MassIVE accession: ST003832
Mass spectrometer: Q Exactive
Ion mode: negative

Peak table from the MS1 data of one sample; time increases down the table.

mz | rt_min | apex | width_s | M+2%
438.095 | 8.77 | 5.0e4 | 12 | -
449.076 | 8.77 | 4.8e4 | 4 | -
263.021 | 8.77 | 4.3e4 | 3 | -
469.029 | 8.77 | 4.1e4 | 3 | -
323.063 | 8.80 | 3.6e5 | 34 | -
121.030 | 8.80 | 2.4e5 | 19 | -
378.098 | 8.80 | 1.2e5 | 8 | -
144.031 | 8.80 | 1.1e5 | 19 | -
219.071 | 8.80 | 9.5e4 | 9 | -
215.057 | 8.80 | 8.6e4 | 22 | -
100.004 | 8.80 | 6.4e4 | 21 | -
411.090 | 8.80 | 6.3e4 | 15 | -
274.057 | 8.80 | 6.3e4 | 15 | -
173.070 | 8.80 | 5.8e4 | 7 | -
351.003 | 8.80 | 4.9e4 | 10 | -
447.078 | 8.80 | 4.2e4 | 4 | -
395.045 | 8.80 | 3.9e4 | 9 | -
585.173 | 8.80 | 3.8e4 | 9 | -
367.070 | 8.82 | 9.8e4 | 17 | -
422.145 | 8.82 | 4.5e4 | 10 | -
92.048 | 8.82 | 2.7e5 | 10 | -
233.031 | 8.82 | 2.0e5 | 22 | -
239.004 | 8.82 | 1.5e5 | 15 | -
321.028 | 8.82 | 1.4e5 | 31 | -
130.088 | 8.82 | 1.0e5 | 22 | -
335.061 | 8.82 | 5.3e4 | 4 | -
441.155 | 8.82 | 4.5e4 | 4 | -
387.024 | 8.82 | 4.4e4 | 4 | -
259.011 | 8.82 | 4.3e4 | 4 | -
394.977 | 8.82 | 4.2e4 | 9 | -
343.035 | 8.84 | 8.0e4 | 12 | -
110.025 | 8.85 | 4.4e5 | 35 | -
88.041 | 8.85 | 2.4e5 | 13 | -
145.022 | 8.85 | 2.0e5 | 15 | -
98.025 | 8.85 | 1.8e5 | 27 | -
145.004 | 8.85 | 1.1e5 | 7 | -
375.087 | 8.85 | 1.0e5 | 8 | -
179.056 | 8.85 | 9.2e4 | 18 | -
143.072 | 8.85 | 9.0e4 | 15 | -
155.035 | 8.85 | 7.1e4 | 15 | -
